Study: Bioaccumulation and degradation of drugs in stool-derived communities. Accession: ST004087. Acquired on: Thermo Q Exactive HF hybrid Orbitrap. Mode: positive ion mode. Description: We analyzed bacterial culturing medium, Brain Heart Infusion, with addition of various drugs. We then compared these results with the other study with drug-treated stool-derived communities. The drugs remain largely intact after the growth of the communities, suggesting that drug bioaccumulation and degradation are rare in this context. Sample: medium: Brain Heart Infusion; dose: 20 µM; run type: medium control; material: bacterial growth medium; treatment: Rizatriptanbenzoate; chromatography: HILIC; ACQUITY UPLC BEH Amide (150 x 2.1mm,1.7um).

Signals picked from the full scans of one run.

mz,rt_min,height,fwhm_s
196.0970,1.62,3.6e5,4
331.2243,1.62,3.6e5,6
449.2761,1.62,3.3e5,5
253.1182,1.62,3.3e5,4
284.1606,1.63,9.1e5,7
155.1179,1.63,8.3e5,7
343.0589,1.63,7.5e5,8
235.9867,1.63,6.6e5,5
539.1802,1.63,6.1e5,6
265.1176,1.63,5.5e5,9
103.0546,1.63,5.4e5,7
60.7839,1.63,4.4e5,6
328.9157,1.63,3.9e5,13
315.1708,1.63,3.8e5,6
507.2432,1.64,1.5e6,4
227.1502,1.64,1.2e6,6
116.1073,1.64,6.1e5,9
364.2235,1.64,5.5e5,3
117.0661,1.64,4.4e5,5
523.2166,1.64,3.5e5,3
136.5076,1.64,5.6e5,5
376.1869,1.64,5.6e5,8
158.0925,1.64,5.0e5,4
135.6183,1.64,4.8e5,4
244.1311,1.64,3.8e5,6
222.1126,1.65,4.5e6,7
354.1346,1.65,2.7e6,4
118.0654,1.65,2.6e6,21
195.1130,1.65,1.9e6,5
165.1024,1.65,1.3e6,8
428.2145,1.65,1.1e6,4
538.3237,1.65,4.7e5,4
171.1128,1.66,9.2e5,7
115.0869,1.66,6.8e5,5
340.1692,1.66,6.7e5,4
154.1058,1.66,6.4e5,7
536.3084,1.66,4.6e5,8
208.0694,1.66,3.7e5,2
146.0966,1.66,3.5e5,7
136.0661,1.66,4.0e6,6
97.0764,1.66,2.9e6,5
113.1076,1.66,8.4e5,7
137.1075,1.66,6.4e5,8
275.1605,1.66,6.0e5,7
457.2659,1.66,4.9e5,11
415.1981,1.66,4.9e5,4
541.1236,1.66,4.7e5,3
302.1712,1.66,4.0e5,8
379.1726,1.67,2.5e6,2
169.0609,1.67,2.1e6,4
258.1351,1.67,1.4e6,2
241.0619,1.67,1.1e6,2
285.1442,1.67,6.2e5,5
175.1191,1.67,5.8e5,6
484.0763,1.67,3.3e5,2
273.0846,1.68,4.4e6,3
60.0450,1.68,3.9e6,9
113.0349,1.68,2.3e6,4
229.1184,1.68,2.2e6,7
267.1705,1.68,8.3e5,6
216.1020,1.68,6.4e5,4
189.1136,1.68,6.3e5,5
281.0334,1.68,6.2e5,4
279.1170,1.68,5.5e5,3
99.0557,1.68,4.7e5,5
377.1007,1.68,4.2e5,2
299.1242,1.68,4.1e5,3
355.1184,1.68,3.8e5,3
211.0902,1.68,3.3e5,5
111.0556,1.68,3.3e6,15
155.0816,1.68,3.0e6,5
213.1236,1.68,1.6e6,7
192.1596,1.68,1.4e6,4
236.9707,1.68,1.4e6,3
295.0666,1.68,1.3e6,3
345.0019,1.68,1.3e6,3
175.0019,1.68,1.2e6,4
225.1599,1.68,1.1e6,4
211.1442,1.68,1.1e6,11
217.1185,1.68,1.1e6,6
245.0770,1.68,1.0e6,3
264.1379,1.68,9.5e5,4
375.2296,1.68,9.3e5,5
179.1180,1.68,8.7e5,17
340.0230,1.68,6.0e5,4
253.1549,1.68,5.9e5,5
89.0601,1.68,5.0e5,37
95.0495,1.68,4.8e5,4
260.1857,1.68,4.4e5,4
110.0351,1.68,3.9e5,2
194.0814,1.68,3.8e5,5
207.1130,1.68,3.8e5,8
340.1870,1.68,3.8e5,4
277.1330,1.68,3.7e5,2
381.0494,1.68,3.5e5,2
322.1259,1.68,3.3e5,2
102.1029,1.69,3.1e6,4
138.0430,1.69,3.0e6,4
120.0559,1.69,2.8e6,4
118.1229,1.69,1.9e6,4
182.1038,1.69,1.9e6,3
128.0821,1.69,1.3e6,4
170.0926,1.69,9.8e5,3
486.1769,1.69,9.6e5,3
259.0793,1.69,9.2e5,3
277.9972,1.69,8.5e5,3
257.1498,1.69,5.8e5,6
163.0603,1.69,5.0e5,5
188.1646,1.69,4.4e5,9
221.1286,1.69,4.0e5,7
130.0500,1.69,3.9e5,6
129.0660,1.69,3.7e5,8
146.0714,1.70,2.8e6,4
282.1549,1.70,9.5e5,3
158.1541,1.70,5.9e5,43
192.1021,1.70,4.0e5,5
210.1352,1.70,3.9e5,2
133.0611,1.70,3.5e5,3
324.2284,1.70,3.3e5,4
278.1137,1.70,2.9e6,4
144.0809,1.70,1.7e6,3
161.1076,1.70,7.6e5,2
302.1140,1.70,7.2e5,4
222.0850,1.70,6.6e5,5
237.0969,1.70,5.6e5,4
566.0932,1.70,5.3e5,2
346.1874,1.70,5.3e5,5
152.0707,1.70,4.9e5,5
297.1457,1.70,4.7e5,2
168.0657,1.70,3.7e5,4
101.0343,1.70,3.5e5,2
254.1235,1.71,2.0e6,4
284.1396,1.71,1.8e6,6
458.0623,1.71,8.3e5,2
163.0868,1.71,6.8e5,4
195.0991,1.71,4.7e5,2
147.1130,1.71,3.8e5,6
67.0264,1.72,3.8e6,5
100.1124,1.72,1.7e6,3
67.2761,1.72,6.4e5,5
230.1291,1.72,4.2e5,3
145.0610,1.72,3.8e5,4
219.0858,1.72,3.7e5,2
128.1072,1.72,3.2e6,5
589.1208,1.72,1.4e6,4
269.3380,1.72,8.1e5,3
319.1616,1.72,7.6e5,2
266.8788,1.72,7.3e5,4
274.2741,1.72,6.6e5,7
284.1871,1.72,4.9e5,5
134.0714,1.72,4.6e5,5
212.0742,1.72,4.2e5,2
196.1643,1.72,3.7e5,3
368.0291,1.73,2.9e6,7
90.0554,1.73,2.7e6,14
363.0501,1.73,2.6e6,5
160.1081,1.73,2.6e6,3
136.0758,1.73,1.3e6,3
467.2001,1.73,1.1e6,2
245.1286,1.73,1.1e6,5
350.1561,1.73,1.0e6,2
144.1133,1.73,8.0e5,5
186.1238,1.73,7.7e5,4
301.1548,1.73,6.1e5,5
213.1348,1.73,5.5e5,5
534.1039,1.73,4.7e5,2
110.5221,1.73,4.6e5,2
522.1035,1.74,1.9e6,3
313.1622,1.74,1.1e6,4
124.0759,1.74,6.6e5,5
67.2772,1.74,4.9e5,3
283.2015,1.74,4.1e5,4
201.0872,1.74,1.3e6,3
213.0870,1.74,1.2e6,4
104.0706,1.74,1.0e6,3
635.1619,1.74,8.4e5,2
296.0330,1.74,7.9e5,5
130.1592,1.74,5.6e5,13
92.0373,1.74,4.7e5,3
116.1436,1.75,2.6e6,14
100.1125,1.75,1.8e6,3
113.7260,1.75,1.4e6,4
268.1802,1.75,1.1e6,4
89.5072,1.75,6.2e5,7
230.1443,1.75,3.3e6,3
435.0828,1.75,2.4e6,3
158.0272,1.75,1.6e6,26
229.0974,1.75,1.4e6,6
141.0007,1.75,1.1e6,13
195.1607,1.75,1.0e6,3
440.1090,1.75,1.0e6,3
100.0874,1.75,9.2e5,2
213.9910,1.75,8.4e5,4
125.0905,1.75,8.0e5,7
309.2286,1.75,7.7e5,3
202.1228,1.75,7.1e5,67
98.5124,1.76,2.5e6,16
136.0482,1.77,1.3e6,4
255.0175,1.77,9.6e5,3
127.0869,1.77,9.1e5,3
60.0643,1.77,8.3e5,7
156.1385,1.77,4.6e5,11
261.1448,1.77,8.8e5,5
170.1288,1.77,8.3e5,3
375.2290,1.77,7.7e5,3
180.1020,1.77,4.8e5,7
89.0424,1.79,3.7e6,3
106.0689,1.79,2.7e6,4
292.1291,1.79,1.1e6,3
102.0917,1.79,3.0e6,4
312.1918,1.80,2.0e6,3
60.0814,1.80,1.9e6,2
175.1192,1.80,7.3e5,2
247.1190,1.81,6.8e5,2
164.0568,1.81,5.2e5,2
188.1282,1.81,3.5e6,6
81.0340,1.81,2.1e6,4
183.9889,1.81,1.1e6,8
107.0706,1.81,9.8e5,24
88.0761,1.81,8.1e5,6
186.9811,1.81,5.7e5,7
207.2068,1.82,3.6e6,3
104.4055,1.82,3.3e6,4
103.8102,1.82,3.1e6,3
154.9903,1.82,1.1e6,8
328.9154,1.82,8.5e5,4
181.9883,1.83,7.3e5,5
70.0405,1.83,1.3e6,4
103.1315,1.83,1.3e6,15
83.9900,1.83,4.7e5,3
135.5894,1.84,3.7e6,3
251.1757,1.84,2.2e6,4
101.0732,1.84,1.7e6,3
268.9316,1.84,1.4e6,3
271.4197,1.84,1.4e6,4
114.0915,1.84,8.5e5,2
723.8634,1.84,8.3e5,2
72.0813,1.85,4.3e6,4
67.7929,1.85,2.8e6,2
416.1018,1.85,2.0e6,2
67.7941,1.85,1.5e6,4
143.0734,1.85,1.5e6,2
311.1064,1.85,5.4e5,3
85.0765,1.85,4.1e6,2
180.1019,1.85,1.7e6,3
285.1600,1.85,1.7e6,3
225.1137,1.85,1.7e6,3
156.0817,1.85,1.5e6,2
213.1599,1.85,6.4e5,2
97.9692,1.85,6.0e5,6
747.3713,1.86,2.2e6,4
214.1187,1.86,1.7e6,3
208.1810,1.86,9.4e5,2
197.1286,1.87,3.8e6,3
156.0769,1.87,3.6e6,2
186.0762,1.87,1.9e6,3
390.1758,1.87,9.1e5,2
289.1545,1.87,5.4e5,3
123.0919,1.87,5.4e5,4
510.2923,1.87,5.2e5,3
154.1057,1.87,4.9e5,5
217.0642,1.87,3.3e5,2
230.1025,1.87,3.7e6,3
158.0926,1.87,1.6e6,2
164.1364,1.87,6.0e5,24
487.2768,1.87,5.7e5,3
272.1608,1.87,5.3e5,3
123.0555,1.87,4.8e5,9
267.1704,1.87,4.2e5,2
413.2396,1.87,4.0e5,5
151.0755,1.88,2.0e6,2
168.1020,1.88,1.7e6,2
313.2122,1.88,5.8e5,2
198.1126,1.88,4.5e5,3
193.1086,1.88,3.4e5,2
86.0605,1.89,1.2e6,8
489.3077,1.89,8.8e5,4
182.0813,1.89,8.6e5,6
293.1134,1.89,7.2e5,2
220.1082,1.89,7.0e5,2
328.1869,1.89,6.6e5,3
212.1031,1.89,5.7e5,6
307.1443,1.89,5.4e5,3
90.0554,1.89,4.5e6,12
176.0919,1.89,1.3e6,5
378.2394,1.89,1.0e6,5
231.1340,1.89,1.0e6,10
264.1134,1.89,1.0e6,2
261.1237,1.89,9.8e5,3
398.2402,1.89,8.5e5,5
310.2128,1.89,8.3e5,3
416.3234,1.89,8.3e5,4
126.0552,1.89,7.5e5,5
219.1130,1.89,5.9e5,6
624.2466,1.89,5.8e5,5
651.3716,1.89,4.1e5,2
354.1661,1.89,4.0e5,4
244.2022,1.89,3.8e5,2
359.2292,1.89,3.7e5,2
521.2248,1.89,3.6e5,2
97.0764,1.89,3.6e5,9
261.0905,1.89,3.4e5,2
269.1862,1.90,3.7e6,6
505.2299,1.90,2.2e6,3
155.0816,1.90,1.3e6,3
271.1441,1.90,1.2e6,3
275.1028,1.90,1.1e6,3
568.2982,1.90,8.7e5,4
542.2828,1.90,8.6e5,3
305.1497,1.90,7.2e5,3
590.2842,1.90,7.1e5,3
331.1979,1.90,4.9e5,2
200.1031,1.90,4.5e5,3
325.1874,1.90,4.3e5,2
180.1132,1.90,4.2e5,3
136.0759,1.90,3.6e5,8
118.1229,1.90,3.5e5,12
377.0434,1.90,3.4e5,2
335.1715,1.90,3.4e5,2
360.2132,1.90,3.3e5,5
186.1127,1.90,3.3e5,3
237.1599,1.91,1.4e6,4
455.3232,1.91,9.1e5,4
586.3818,1.91,7.0e5,3
140.1071,1.91,6.8e5,2
127.0868,1.91,6.5e5,3
399.2240,1.91,6.5e5,7
347.1968,1.91,6.1e5,3
224.1283,1.91,6.1e5,5
382.1837,1.91,5.5e5,3
324.1292,1.91,5.3e5,3
503.2537,1.91,4.2e5,3
346.1975,1.91,4.2e5,5
92.0373,1.91,4.1e5,9
234.1337,1.91,3.6e5,6
369.2136,1.91,3.4e5,4
232.1544,1.92,2.1e6,4
324.2032,1.92,2.0e6,3
501.2716,1.92,8.6e5,2
110.0604,1.92,6.6e5,3
520.2408,1.92,6.2e5,3
230.1156,1.92,5.0e5,4
196.1446,1.92,4.8e5,4
372.2130,1.92,4.6e5,4
372.2245,1.92,4.5e5,3
431.2655,1.92,4.1e5,3
84.0452,1.92,3.9e5,3
286.1664,1.92,2.8e6,3
153.0408,1.92,2.0e6,3
507.2820,1.92,1.7e6,3
169.2572,1.92,1.2e6,3
68.1300,1.92,8.0e5,3
66.1159,1.92,7.4e5,3
211.1078,1.92,6.9e5,5
266.1864,1.92,6.4e5,3
511.1491,1.92,5.8e5,3
113.0712,1.92,5.5e5,3
312.1305,1.92,4.9e5,3
251.1006,1.92,4.7e5,3
326.1714,1.92,3.6e5,6
84.1263,1.92,3.4e5,3
581.3659,1.92,3.4e5,3
128.1072,1.93,1.8e6,4
287.1712,1.93,1.2e6,3
324.0643,1.93,1.2e6,5
479.2118,1.93,1.1e6,3
165.1024,1.93,1.1e6,4
203.0486,1.93,8.5e5,4
275.1392,1.93,6.2e5,5
144.1020,1.93,6.2e5,15
406.1973,1.93,5.1e5,3
133.0722,1.93,4.5e5,2
269.1321,1.93,4.4e5,3
365.1823,1.94,4.3e6,3
222.1715,1.94,4.3e6,2
138.0914,1.94,4.2e6,3
473.2765,1.94,3.9e6,4
206.0847,1.94,2.1e6,3
427.2191,1.94,2.1e6,3
190.1075,1.94,2.1e6,6
264.1345,1.94,1.9e6,6
134.0714,1.94,1.9e6,3
205.0643,1.94,1.8e6,3
479.2620,1.94,1.2e6,3
252.1473,1.94,9.1e5,2
366.2022,1.94,8.2e5,2
329.0432,1.94,7.6e5,6
274.1763,1.94,6.7e5,5
573.3036,1.94,5.8e5,2
146.1289,1.94,5.5e5,2
370.0697,1.94,5.3e5,6
188.1394,1.94,4.7e5,3
322.1877,1.94,4.7e5,2
199.1442,1.94,4.5e5,4
701.3873,1.94,4.4e5,3
100.1124,1.94,4.3e5,13
588.3759,1.94,4.2e5,3
275.1603,1.94,4.1e5,8
449.2007,1.94,4.1e5,3
103.0545,1.94,4.0e5,4
